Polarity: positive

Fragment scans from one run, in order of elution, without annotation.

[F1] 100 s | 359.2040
77.0451 = 0.10, 79.0558 = 0.10, 97.0789 = 0.70, 98.0860 = 0.03, 98.9941 = 0.03, 103.0581 = 0.50, 104.0640 = 0.06, 107.0538 = 0.16, 109.0782 = 0.19, 110.0832 = 0.11, 124.1209 = 0.05, 129.0765 = 0.05, 130.0681 = 0.05, 131.0528 = 0.18, 136.0702 = 0.03, 137.0687 = 0.06, 146.0607 = 0.03, 153.0699 = 0.21, 154.0764 = 0.12, 194.0696 = 0.09, 195.0747 = 0.04, 197.2163 = 0.03, 199.1271 = 0.10, 209.1154 = 0.04, 211.1479 = 1.00, 212.0797 = 0.12, 212.1517 = 0.13, 227.1243 = 0.03, 245.1337 = 0.21, 246.1316 = 0.04, 250.0789 = 0.03, 257.1281 = 0.04, 271.1457 = 0.05, 308.1607 = 0.06, 329.0809 = 0.09, 359.2020 = 0.90

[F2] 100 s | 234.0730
83.0599 = 0.05, 93.0518 = 0.05, 96.0467 = 0.03, 103.0606 = 0.05, 106.0677 = 0.06, 110.0765 = 0.09, 113.0446 = 0.04, 115.0546 = 0.03, 120.0831 = 0.04, 130.0697 = 0.05, 133.9104 = 0.03, 134.8975 = 0.10, 143.8666 = 0.03, 146.0684 = 0.05, 147.0616 = 0.03, 151.0466 = 0.07, 151.0604 = 0.09, 152.0665 = 0.38, 153.0704 = 0.11, 154.0674 = 0.04, 165.0737 = 0.05, 176.0684 = 0.38, 177.0738 = 0.35, 177.0940 = 0.05, 178.0815 = 0.40, 179.0795 = 0.05, 186.9394 = 0.04, 188.0586 = 0.05, 189.0681 = 0.08, 200.9153 = 0.20, 205.0715 = 1.00, 206.0777 = 0.57, 207.0783 = 0.09, 216.0583 = 0.05, 218.9174 = 0.32, 234.0739 = 0.79

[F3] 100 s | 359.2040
77.0404 = 0.10, 79.0558 = 0.09, 95.0621 = 0.14, 97.0785 = 0.72, 103.0576 = 0.71, 104.0612 = 0.04, 107.0523 = 0.26, 109.0794 = 0.19, 110.0830 = 0.05, 115.0398 = 0.04, 121.0720 = 0.05, 125.0755 = 0.06, 128.0498 = 0.05, 130.0661 = 0.04, 131.0486 = 0.12, 135.1012 = 0.03, 145.1069 = 0.03, 146.0708 = 0.04, 153.0691 = 0.18, 154.0743 = 0.08, 156.0811 = 0.04, 162.0986 = 0.06, 165.1436 = 0.09, 167.0816 = 0.08, 183.1582 = 0.04, 194.0724 = 0.06, 199.1371 = 0.04, 210.1336 = 0.06, 210.9475 = 0.05, 211.1494 = 0.97, 212.1551 = 0.11, 230.1399 = 0.05, 245.1322 = 0.37, 246.1342 = 0.07, 258.9072 = 0.04, 359.2020 = 1.00

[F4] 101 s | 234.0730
70.0699 = 0.04, 77.0379 = 0.03, 82.0525 = 0.03, 83.0625 = 0.07, 93.0463 = 0.11, 103.0570 = 0.07, 103.0685 = 0.03, 105.0351 = 0.07, 110.0736 = 0.22, 111.0844 = 0.06, 127.0603 = 0.03, 132.9048 = 0.07, 132.9577 = 0.07, 134.9015 = 0.05, 136.8937 = 0.06, 138.9575 = 0.12, 149.9143 = 0.03, 150.0479 = 0.05, 151.0535 = 0.13, 152.0669 = 0.17, 153.0707 = 0.05, 154.9046 = 0.05, 172.0381 = 0.03, 176.0642 = 0.40, 177.0705 = 0.45, 178.0805 = 0.32, 189.0745 = 0.06, 195.0778 = 0.03, 195.0890 = 0.04, 200.9126 = 0.48, 205.0704 = 0.88, 206.0780 = 0.62, 217.1657 = 0.03, 218.9267 = 0.23, 219.0791 = 0.04, 234.0750 = 1.00

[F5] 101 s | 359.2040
77.0413 = 0.11, 79.0586 = 0.07, 95.0628 = 0.08, 97.0788 = 0.77, 98.0799 = 0.05, 103.0566 = 0.50, 104.0650 = 0.04, 105.0729 = 0.08, 107.0523 = 0.13, 107.0607 = 0.05, 109.0795 = 0.20, 110.0885 = 0.06, 117.0677 = 0.05, 121.0691 = 0.04, 131.0521 = 0.10, 135.0860 = 0.06, 136.0851 = 0.04, 140.1221 = 0.14, 153.0675 = 0.07, 154.0725 = 0.06, 155.0787 = 0.04, 156.0856 = 0.07, 157.0999 = 0.04, 165.1403 = 0.10, 166.0777 = 0.04, 166.1458 = 0.07, 199.1250 = 0.04, 211.1481 = 1.00, 214.1326 = 0.04, 224.1571 = 0.08, 245.1328 = 0.34, 246.1348 = 0.07, 268.1434 = 0.09, 278.8888 = 0.04, 313.1877 = 0.05, 359.2070 = 0.80

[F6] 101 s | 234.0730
83.0617 = 0.07, 91.0571 = 0.04, 93.0436 = 0.12, 95.0660 = 0.04, 104.9618 = 0.14, 110.0730 = 0.31, 118.0662 = 0.07, 119.0685 = 0.04, 120.0963 = 0.04, 120.9509 = 0.11, 131.0910 = 0.04, 133.9008 = 0.04, 134.8952 = 0.15, 138.9523 = 0.06, 142.0791 = 0.04, 151.0595 = 0.07, 152.0645 = 0.28, 152.9047 = 0.06, 153.0658 = 0.06, 156.9748 = 0.04, 165.0779 = 0.05, 170.9188 = 0.05, 176.0633 = 0.39, 177.0722 = 0.41, 178.0786 = 0.39, 179.0890 = 0.06, 188.0634 = 0.06, 200.9092 = 0.20, 205.0688 = 0.90, 206.0759 = 0.73, 207.0824 = 0.14, 216.0577 = 0.04, 218.0846 = 0.04, 218.9204 = 0.15, 219.9342 = 0.04, 234.0743 = 1.00

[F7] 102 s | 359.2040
79.0594 = 0.04, 95.0640 = 0.03, 97.0787 = 0.51, 98.0826 = 0.08, 103.0576 = 0.51, 104.0597 = 0.03, 107.0516 = 0.15, 109.0776 = 0.15, 110.0855 = 0.09, 115.0592 = 0.07, 123.0945 = 0.04, 125.0732 = 0.06, 129.0747 = 0.04, 129.1244 = 0.03, 129.1741 = 0.03, 131.0574 = 0.02, 149.0621 = 0.03, 153.0745 = 0.05, 154.0742 = 0.03, 156.0942 = 0.07, 162.0598 = 0.03, 165.1411 = 0.03, 173.0691 = 0.03, 183.0498 = 0.06, 197.1147 = 0.04, 199.1276 = 0.04, 200.1344 = 0.05, 211.1497 = 1.00, 212.1524 = 0.06, 212.1691 = 0.03, 224.1573 = 0.03, 232.0961 = 0.03, 245.1335 = 0.28, 246.1523 = 0.02, 257.1341 = 0.04, 359.2017 = 0.56

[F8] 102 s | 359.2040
77.0432 = 0.09, 79.0561 = 0.19, 91.0589 = 0.07, 95.0657 = 0.05, 97.0801 = 0.82, 98.0818 = 0.06, 102.0518 = 0.11, 103.0570 = 0.88, 105.0682 = 0.05, 107.0537 = 0.22, 108.0575 = 0.05, 109.0786 = 0.13, 111.0821 = 0.04, 123.0947 = 0.06, 131.0540 = 0.31, 135.1010 = 0.05, 145.0926 = 0.05, 150.0785 = 0.05, 153.0692 = 0.21, 165.1505 = 0.04, 168.0882 = 0.10, 181.0847 = 0.05, 194.0685 = 0.05, 194.1001 = 0.04, 197.0964 = 0.05, 205.0859 = 0.04, 211.0732 = 0.06, 211.1487 = 1.00, 212.1536 = 0.07, 245.1359 = 0.31, 246.1437 = 0.09, 269.1567 = 0.04, 272.0881 = 0.05, 284.1758 = 0.05, 302.0915 = 0.04, 359.1998 = 0.80

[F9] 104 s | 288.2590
67.0550 = 0.09, 74.0651 = 0.29, 75.0650 = 0.12, 79.0550 = 0.05, 88.0798 = 1.00, 91.0565 = 0.08, 99.0264 = 0.05, 107.0606 = 0.04, 115.0546 = 0.08, 116.0548 = 0.18, 117.0554 = 0.05, 120.0435 = 0.05, 127.0560 = 0.05, 130.0642 = 0.23, 131.0746 = 0.09, 132.9122 = 0.08, 136.0814 = 0.07, 142.0552 = 0.05, 156.0830 = 0.08, 157.0869 = 0.04, 158.0628 = 0.07, 164.9211 = 0.04, 166.0909 = 0.11, 167.0647 = 0.07, 167.0759 = 0.06, 174.1457 = 0.05, 175.0440 = 0.08, 182.0939 = 0.04, 189.0781 = 0.08, 200.9284 = 0.08, 201.0539 = 0.06, 218.9491 = 0.05, 221.8735 = 0.04, 227.0733 = 0.04, 242.2560 = 0.15, 246.1153 = 0.04

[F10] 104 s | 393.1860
77.0410 = 0.12, 79.0587 = 0.23, 97.0808 = 0.28, 103.0578 = 0.58, 104.0583 = 0.12, 105.0654 = 0.04, 107.0429 = 0.09, 107.0515 = 0.22, 109.0826 = 0.06, 110.0855 = 0.09, 110.0944 = 0.04, 120.0828 = 0.04, 121.0675 = 0.03, 123.0959 = 0.03, 125.0787 = 0.04, 128.1079 = 0.05, 131.0452 = 0.05, 131.0541 = 0.04, 136.0682 = 0.06, 138.1310 = 0.09, 148.0551 = 0.03, 149.0659 = 0.05, 167.0703 = 0.04, 180.1812 = 0.05, 194.1964 = 0.09, 199.1369 = 0.05, 215.0877 = 0.04, 245.1318 = 1.00, 246.1398 = 0.10, 251.2217 = 0.07, 255.1188 = 0.03, 278.8924 = 0.09, 302.1266 = 0.04, 338.8717 = 0.04, 339.8722 = 0.04, 393.1862 = 0.47

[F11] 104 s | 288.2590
67.0582 = 0.07, 72.0831 = 0.06, 74.0641 = 0.27, 77.0434 = 0.07, 88.0782 = 1.00, 89.0791 = 0.06, 102.0563 = 0.07, 110.0672 = 0.09, 115.0589 = 0.36, 116.0609 = 0.06, 117.0739 = 0.18, 120.0633 = 0.09, 120.0819 = 0.08, 128.0474 = 0.21, 130.0683 = 0.18, 133.0841 = 0.06, 134.8981 = 0.07, 140.0519 = 0.08, 145.0706 = 0.06, 157.0638 = 0.07, 158.0599 = 0.19, 167.0906 = 0.09, 172.0460 = 0.06, 182.0812 = 0.06, 211.8742 = 0.06, 217.1528 = 0.08, 225.0262 = 0.06, 228.2784 = 0.16, 231.8734 = 0.06, 242.2616 = 0.06, 245.1069 = 0.06, 254.1225 = 0.08, 262.1313 = 0.07, 271.1014 = 0.11, 272.2633 = 0.06, 274.0948 = 0.06

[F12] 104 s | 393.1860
77.0429 = 0.05, 79.0570 = 0.08, 91.0537 = 0.05, 95.0656 = 0.05, 96.0570 = 0.04, 97.0806 = 0.37, 103.0574 = 0.84, 104.0606 = 0.12, 105.0757 = 0.10, 107.0506 = 0.33, 109.0801 = 0.19, 116.0495 = 0.07, 120.0837 = 0.05, 125.0777 = 0.08, 126.1347 = 0.03, 128.1133 = 0.07, 131.0531 = 0.19, 147.0457 = 0.03, 149.0271 = 0.04, 153.0715 = 0.11, 155.0701 = 0.06, 156.1008 = 0.05, 158.0595 = 0.06, 194.1929 = 0.06, 198.0949 = 0.05, 199.1295 = 0.07, 245.1321 = 1.00, 246.1339 = 0.13, 251.2124 = 0.04, 261.0950 = 0.03, 278.8867 = 0.08, 280.8760 = 0.03, 302.1397 = 0.04, 338.8649 = 0.06, 358.8634 = 0.04, 393.1897 = 0.44
